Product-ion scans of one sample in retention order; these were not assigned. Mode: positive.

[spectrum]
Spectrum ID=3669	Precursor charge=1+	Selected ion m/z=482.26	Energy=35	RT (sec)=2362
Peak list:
216.82;150
301.19;104
382.32;382
383.36;112
422.39;96
428.93;109
446.32;148
447.03;752
464.22;311
464.83;1000

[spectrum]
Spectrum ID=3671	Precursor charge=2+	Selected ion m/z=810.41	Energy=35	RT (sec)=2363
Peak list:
666.06;123
680.09;516
722.38;85
723.09;84
736.57;1000
788.10;181
793.28;81
1065.51;79
1164.49;176
1165.55;104

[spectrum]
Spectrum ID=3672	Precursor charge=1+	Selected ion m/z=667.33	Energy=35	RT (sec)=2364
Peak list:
439.22;1000
469.26;523
505.29;25

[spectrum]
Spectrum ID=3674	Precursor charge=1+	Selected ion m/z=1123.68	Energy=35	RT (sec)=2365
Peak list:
863.47;33
994.58;67
1037.64;38
1065.64;1000
1066.68;29
1095.67;36
1105.67;241

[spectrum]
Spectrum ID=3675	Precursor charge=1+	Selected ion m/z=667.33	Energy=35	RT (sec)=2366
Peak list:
439.23;1000
469.24;682
505.38;27

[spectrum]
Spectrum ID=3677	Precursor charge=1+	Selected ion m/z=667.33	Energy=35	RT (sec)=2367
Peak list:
439.24;1000
469.23;790
505.33;25

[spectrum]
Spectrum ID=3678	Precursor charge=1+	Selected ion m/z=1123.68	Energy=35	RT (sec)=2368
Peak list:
863.56;24
994.58;74
1037.66;37
1065.63;1000
1066.62;28
1095.64;35
1105.66;240

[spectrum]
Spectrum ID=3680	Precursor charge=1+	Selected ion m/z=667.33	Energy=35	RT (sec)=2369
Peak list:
439.20;791
469.25;1000
505.27;23

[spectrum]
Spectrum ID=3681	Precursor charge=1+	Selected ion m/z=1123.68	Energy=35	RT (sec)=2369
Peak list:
863.53;24
994.61;77
1037.65;41
1065.64;1000
1066.70;29
1095.65;33
1105.67;238

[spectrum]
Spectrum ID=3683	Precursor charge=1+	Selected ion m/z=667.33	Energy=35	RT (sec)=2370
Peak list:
439.22;635
469.24;1000

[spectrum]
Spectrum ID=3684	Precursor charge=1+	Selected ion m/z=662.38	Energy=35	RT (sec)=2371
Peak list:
447.41;343
500.38;397
501.29;434
543.56;514
600.27;232
609.18;223
618.21;472
630.11;307
644.31;1000
645.07;239

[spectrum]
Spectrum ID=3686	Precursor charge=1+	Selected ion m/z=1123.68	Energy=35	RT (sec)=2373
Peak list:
863.45;25
898.55;20
994.61;76
1037.62;41
1065.62;1000
1066.62;33
1095.66;36
1105.64;234

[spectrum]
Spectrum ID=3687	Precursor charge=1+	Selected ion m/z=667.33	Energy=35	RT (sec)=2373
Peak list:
439.22;500
469.23;1000

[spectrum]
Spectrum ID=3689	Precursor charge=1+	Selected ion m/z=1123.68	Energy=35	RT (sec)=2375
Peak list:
863.46;27
994.58;81
1037.62;40
1065.63;1000
1066.61;32
1095.65;32
1105.68;249

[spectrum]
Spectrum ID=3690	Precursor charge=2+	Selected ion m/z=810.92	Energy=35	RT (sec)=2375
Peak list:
666.10;254
680.08;812
722.68;192
736.38;1000
737.02;704
788.16;279
793.22;122
1065.47;128
1164.50;252
1165.54;136

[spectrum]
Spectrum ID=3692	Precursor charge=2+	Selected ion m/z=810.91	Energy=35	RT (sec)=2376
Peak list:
665.92;104
679.84;323
680.48;224
722.65;145
736.59;1000
737.49;74
788.12;187
1065.46;74
1164.55;176
1165.60;97

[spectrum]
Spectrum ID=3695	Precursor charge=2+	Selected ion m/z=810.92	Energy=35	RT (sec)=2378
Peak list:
665.87;144
680.05;838
722.64;227
736.41;1000
737.01;728
787.92;189
788.63;188
793.63;146
1164.51;280
1165.57;155

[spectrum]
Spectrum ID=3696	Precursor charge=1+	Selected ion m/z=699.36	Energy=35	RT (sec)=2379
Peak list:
283.19;22
439.27;427
453.29;101
469.25;74
471.36;22
487.27;64
501.27;1000
537.37;22
667.34;27
681.33;460

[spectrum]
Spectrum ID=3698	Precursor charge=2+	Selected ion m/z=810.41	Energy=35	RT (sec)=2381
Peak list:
666.06;254
679.80;501
680.44;399
722.67;223
736.38;1000
737.01;723
788.10;276
793.24;140
1164.52;274
1165.58;133

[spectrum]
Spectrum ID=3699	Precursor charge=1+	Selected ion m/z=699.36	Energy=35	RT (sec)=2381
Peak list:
439.26;370
453.25;195
469.22;124
471.36;34
487.27;118
501.24;1000
537.45;28
653.47;32
667.31;26
681.32;831

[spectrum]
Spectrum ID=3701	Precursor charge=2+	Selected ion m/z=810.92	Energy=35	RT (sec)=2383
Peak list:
665.88;107
666.53;78
679.87;371
680.49;251
722.63;133
736.58;1000
788.07;173
793.61;97
1164.55;178
1165.57;100

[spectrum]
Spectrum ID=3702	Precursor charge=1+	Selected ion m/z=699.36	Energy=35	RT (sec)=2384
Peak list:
439.25;199
453.24;209
469.21;147
471.26;43
487.35;141
501.25;498
537.34;23
631.31;30
653.36;36
681.35;1000

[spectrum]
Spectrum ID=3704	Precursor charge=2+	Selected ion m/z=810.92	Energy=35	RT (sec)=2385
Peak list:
666.13;244
679.86;573
680.50;361
723.06;125
736.39;1000
737.01;746
788.12;311
793.67;156
1164.55;321
1165.57;175

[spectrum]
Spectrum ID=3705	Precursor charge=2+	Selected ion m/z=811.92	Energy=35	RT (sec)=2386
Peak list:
666.41;76
680.32;377
681.11;140
723.05;127
737.02;1000
738.01;77
788.36;109
789.07;82
793.73;97
1165.55;131

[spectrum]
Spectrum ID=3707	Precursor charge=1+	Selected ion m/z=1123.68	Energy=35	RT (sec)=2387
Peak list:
863.45;26
994.61;79
1037.63;38
1065.62;1000
1066.64;30
1095.65;35
1105.66;243

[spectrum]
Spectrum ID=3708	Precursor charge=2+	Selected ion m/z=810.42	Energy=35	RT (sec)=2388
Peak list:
679.88;340
680.50;240
722.38;89
723.06;85
736.59;1000
737.48;80
788.11;201
793.25;92
1164.51;179
1165.55;92

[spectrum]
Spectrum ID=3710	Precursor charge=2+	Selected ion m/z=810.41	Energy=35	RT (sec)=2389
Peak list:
666.11;156
679.82;327
680.55;233
722.64;149
736.60;1000
737.50;76
788.14;178
1065.53;90
1164.56;167
1165.60;94

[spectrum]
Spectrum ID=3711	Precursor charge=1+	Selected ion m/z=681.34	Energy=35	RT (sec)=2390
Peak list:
251.22;22
453.24;1000
469.23;956
519.33;62
635.35;97
637.40;20
653.42;27
663.33;158

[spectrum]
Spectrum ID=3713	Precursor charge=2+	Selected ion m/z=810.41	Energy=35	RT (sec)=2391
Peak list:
665.88;92
679.85;338
680.52;263
723.05;92
736.56;1000
737.41;98
788.11;183
1065.51;86
1164.55;207
1165.61;88

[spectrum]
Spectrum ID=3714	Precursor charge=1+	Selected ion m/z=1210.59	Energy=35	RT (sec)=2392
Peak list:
721.40;52
739.29;91
757.36;60
868.34;93
886.36;487
901.32;37
919.34;81
1030.26;112
1048.28;1000
1192.52;56

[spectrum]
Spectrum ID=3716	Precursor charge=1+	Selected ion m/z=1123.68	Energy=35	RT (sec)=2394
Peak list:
863.51;23
994.59;71
1037.64;39
1065.64;1000
1066.71;26
1095.64;35
1105.68;245

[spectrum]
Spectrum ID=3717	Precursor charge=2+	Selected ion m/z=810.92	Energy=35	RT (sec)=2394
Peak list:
666.06;149
680.04;540
736.59;1000
737.46;100
788.12;188
793.52;86
1065.54;83
1164.55;171
1165.56;90
1221.54;74

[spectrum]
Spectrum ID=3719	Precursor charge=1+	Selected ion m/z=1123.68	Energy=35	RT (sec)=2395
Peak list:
994.63;72
1037.62;44
1065.65;1000
1066.58;27
1095.63;35
1105.65;255

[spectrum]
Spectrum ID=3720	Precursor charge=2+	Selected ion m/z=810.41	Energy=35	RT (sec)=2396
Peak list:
666.09;144
679.84;322
680.50;236
722.65;134
736.61;1000
788.16;180
1065.51;73
1164.51;169
1165.58;105
1221.58;77

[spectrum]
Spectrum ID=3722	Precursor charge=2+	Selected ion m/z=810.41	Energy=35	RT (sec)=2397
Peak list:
666.12;134
680.08;542
736.58;1000
737.47;83
787.88;97
788.52;102
793.20;94
1065.47;91
1164.52;181
1165.58;90

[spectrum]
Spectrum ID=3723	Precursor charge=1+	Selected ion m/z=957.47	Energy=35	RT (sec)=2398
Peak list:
631.31;93
703.31;87
729.35;42
773.32;58
774.31;52
803.38;97
829.36;237
855.51;51
871.41;1000
939.41;307

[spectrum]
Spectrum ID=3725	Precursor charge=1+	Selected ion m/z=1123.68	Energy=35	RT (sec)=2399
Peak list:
863.46;27
994.60;76
1037.58;39
1065.62;1000
1066.69;32
1095.62;37
1105.68;245

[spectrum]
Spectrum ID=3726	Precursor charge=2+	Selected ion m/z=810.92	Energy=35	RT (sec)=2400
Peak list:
666.09;248
679.88;505
680.52;411
722.63;249
736.38;1000
737.02;788
788.12;320
793.14;142
1164.57;270
1165.55;142

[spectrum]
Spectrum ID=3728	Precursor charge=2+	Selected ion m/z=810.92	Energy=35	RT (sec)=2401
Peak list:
665.87;92
666.56;85
680.09;527
722.42;97
723.06;75
736.59;1000
788.13;205
1065.50;77
1164.54;170
1165.61;104

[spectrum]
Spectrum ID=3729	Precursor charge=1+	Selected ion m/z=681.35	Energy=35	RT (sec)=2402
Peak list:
453.25;1000
469.23;726
519.31;22
635.30;20
663.41;21

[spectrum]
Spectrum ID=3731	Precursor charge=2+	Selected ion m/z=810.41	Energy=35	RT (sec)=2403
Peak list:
666.04;154
680.03;565
722.64;140
736.60;1000
737.48;83
788.12;202
793.60;84
1164.51;188
1165.54;97
1221.54;89

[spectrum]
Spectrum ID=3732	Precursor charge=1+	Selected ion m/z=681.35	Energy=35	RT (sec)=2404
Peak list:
453.24;1000
469.24;715
519.42;22

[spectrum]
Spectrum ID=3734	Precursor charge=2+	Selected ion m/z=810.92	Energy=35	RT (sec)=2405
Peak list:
666.03;206
680.08;797
722.41;133
723.06;134
736.36;1000
737.09;772
788.13;272
793.18;133
1164.56;276
1165.56;152

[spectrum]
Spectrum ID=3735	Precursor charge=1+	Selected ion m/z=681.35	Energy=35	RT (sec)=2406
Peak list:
453.27;1000
469.22;741
519.39;29

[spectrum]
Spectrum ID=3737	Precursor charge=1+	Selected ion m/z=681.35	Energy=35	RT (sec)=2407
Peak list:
453.25;1000
469.24;794
519.37;31

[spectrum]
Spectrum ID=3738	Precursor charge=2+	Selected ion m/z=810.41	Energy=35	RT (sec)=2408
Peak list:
665.83;83
680.09;527
722.60;133
736.60;1000
737.46;79
788.19;192
793.21;72
1164.58;174
1165.57;99
1221.58;76

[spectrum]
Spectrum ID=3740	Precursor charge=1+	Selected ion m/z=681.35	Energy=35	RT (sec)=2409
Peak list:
453.26;1000
469.21;780
519.34;23

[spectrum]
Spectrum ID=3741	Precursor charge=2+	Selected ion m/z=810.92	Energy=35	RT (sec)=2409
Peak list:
666.09;145
680.05;564
722.63;162
736.59;1000
737.41;86
788.11;201
793.54;93
1065.48;88
1164.53;152
1165.52;103

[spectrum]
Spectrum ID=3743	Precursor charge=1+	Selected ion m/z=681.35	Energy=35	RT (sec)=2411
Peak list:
453.29;1000
469.21;862
519.42;28

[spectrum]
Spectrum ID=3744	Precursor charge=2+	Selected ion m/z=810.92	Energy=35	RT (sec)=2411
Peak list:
666.10;145
680.03;519
722.44;78
736.59;1000
737.44;86
787.90;115
788.64;109
793.19;90
1164.54;174
1165.54;83

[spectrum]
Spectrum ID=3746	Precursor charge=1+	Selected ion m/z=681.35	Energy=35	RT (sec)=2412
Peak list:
453.28;1000
469.22;924
519.44;21

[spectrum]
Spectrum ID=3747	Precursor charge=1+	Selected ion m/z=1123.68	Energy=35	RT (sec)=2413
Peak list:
863.49;23
994.60;72
1037.63;46
1065.63;1000
1066.69;38
1095.62;31
1105.67;245

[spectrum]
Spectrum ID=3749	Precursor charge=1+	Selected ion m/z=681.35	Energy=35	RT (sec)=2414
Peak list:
453.27;1000
469.22;984
519.38;27

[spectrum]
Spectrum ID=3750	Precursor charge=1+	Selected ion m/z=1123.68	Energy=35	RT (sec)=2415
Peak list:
863.48;26
994.59;79
1037.62;34
1065.64;1000
1066.63;26
1095.64;31
1105.68;236

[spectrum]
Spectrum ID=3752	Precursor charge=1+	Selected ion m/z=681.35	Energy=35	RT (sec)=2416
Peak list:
453.28;924
469.23;1000
519.30;25

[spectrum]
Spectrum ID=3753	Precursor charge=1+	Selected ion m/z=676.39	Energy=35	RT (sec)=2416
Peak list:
461.26;980
462.36;227
467.45;239
479.32;1000
536.19;201
587.37;277
605.23;741
623.29;996
648.21;245
658.10;603

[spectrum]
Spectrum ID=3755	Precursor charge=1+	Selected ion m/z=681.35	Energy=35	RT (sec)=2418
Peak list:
453.27;878
469.22;1000
519.43;21

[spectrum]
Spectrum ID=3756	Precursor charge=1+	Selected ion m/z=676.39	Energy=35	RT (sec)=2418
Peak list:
460.45;199
461.30;414
479.36;550
500.01;211
587.20;275
602.01;231
605.07;343
623.23;1000
645.61;179
658.48;493

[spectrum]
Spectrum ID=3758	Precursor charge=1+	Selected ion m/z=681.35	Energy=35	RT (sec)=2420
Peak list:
453.24;788
469.22;1000
519.32;24

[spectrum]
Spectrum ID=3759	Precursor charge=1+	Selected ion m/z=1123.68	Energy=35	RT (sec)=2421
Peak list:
863.52;23
994.61;69
1037.65;44
1065.62;1000
1066.59;28
1095.68;37
1105.69;240

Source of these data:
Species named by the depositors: Eucommia ulmoides
Mass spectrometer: LTQ-FT (Thermo Fisher Scientific)
This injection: tissue: leaf; isolate: KDRI2022_SE33_EU0001; organism: Eucommia ulmoides
Study: Eucommia ulmoides leaf metabolite analysis
Repository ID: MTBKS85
